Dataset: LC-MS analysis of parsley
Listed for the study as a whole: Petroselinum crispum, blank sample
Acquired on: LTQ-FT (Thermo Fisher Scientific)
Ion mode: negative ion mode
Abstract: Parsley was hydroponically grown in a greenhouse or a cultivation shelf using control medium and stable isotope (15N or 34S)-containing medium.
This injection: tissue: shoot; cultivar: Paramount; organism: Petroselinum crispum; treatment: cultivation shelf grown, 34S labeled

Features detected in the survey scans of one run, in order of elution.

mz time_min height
513.1615 41.13 8.4e4
345.1555 41.13 6.4e4
853.2991 41.13 5.9e4
811.2876 41.13 3.8e4
863.3192 41.13 2.2e4
263.0926 41.13 2.2e4
683.2553 41.16 8.5e4
857.3092 41.16 5.8e4
469.1352 41.16 4.5e4
737.3243 41.16 2.6e4
879.4075 41.16 2.5e4
925.2623 41.16 2.5e4
473.1301 41.16 2.4e4
414.1123 41.16 2.2e4
337.0929 41.19 9.3e4
717.2607 41.19 4.8e4
759.2718 41.19 4.4e4
833.3662 41.19 3.4e4
593.2087 41.22 3.9e4
489.0873 41.22 3.9e4
413.1089 41.25 1.2e5
377.1817 41.25 1.0e5
369.1190 41.25 6.4e4
731.2766 41.25 3.3e4
629.2089 41.25 2.9e4
504.1514 41.25 2.7e4
577.2504 41.25 2.3e4
393.1766 41.28 1.0e5
825.3398 41.28 3.9e4
765.2824 41.28 3.3e4
517.1564 41.31 9.8e4
785.2511 41.35 3.8e4
491.1770 41.38 8.4e4
551.2347 41.38 7.5e4
391.1973 41.38 4.1e4
431.1923 41.38 2.4e4
565.2502 41.44 3.0e4
471.2083 41.44 2.4e4
715.2455 41.44 2.3e4
439.2184 41.47 3.7e4
681.1670 41.47 3.5e4
679.1514 41.51 7.2e4
655.1512 41.51 6.0e4
607.2609 41.51 3.5e4
465.2343 41.51 3.3e4
463.2186 41.54 1.0e5
757.2774 41.54 4.3e4
548.1249 41.54 2.8e4
543.2088 41.54 2.4e4
377.1819 41.57 1.1e5
765.3191 41.57 9.5e4
381.1919 41.57 5.2e4
433.2081 41.57 3.7e4
791.3364 41.61 1.2e5
935.2473 41.61 8.2e4
641.3033 41.61 3.8e4
545.2249 41.61 3.4e4
305.0866 41.61 3.3e4
1037.3739 41.61 2.3e4
657.2766 41.64 1.1e5
707.2930 41.64 1.1e5
631.1878 41.64 9.6e4
493.1930 41.64 5.9e4
365.0517 41.64 5.7e4
713.3034 41.64 5.6e4
877.3361 41.64 5.6e4
561.1467 41.64 3.6e4
423.1301 41.64 3.0e4
833.3103 41.64 2.6e4
819.2937 41.67 1.1e5
789.6581 41.67 2.5e4
1009.4899 41.67 2.2e4
871.3262 41.71 6.2e4
705.2626 41.71 3.5e4
651.1575 41.75 9.4e4
505.1934 41.75 9.2e4
614.1753 41.75 4.1e4
690.9399 41.75 3.2e4
823.3259 41.75 3.2e4
841.3158 41.75 2.5e4
827.2638 41.78 9.5e4
750.2103 41.78 5.8e4
748.6501 41.78 4.7e4
1031.2163 41.78 4.4e4
689.1501 41.78 4.2e4
563.8371 41.78 4.1e4
610.5724 41.78 4.0e4
673.1764 41.78 4.0e4
614.1855 41.78 3.8e4
911.2870 41.78 3.1e4
849.3790 41.78 2.9e4
518.4668 41.78 2.8e4
552.7688 41.78 2.7e4
777.3210 41.78 2.5e4
1015.2530 41.78 2.4e4
650.9938 41.78 2.4e4
651.1151 41.78 2.3e4
841.1353 41.78 2.2e4
751.7773 41.78 2.2e4
499.2406 41.82 1.1e5
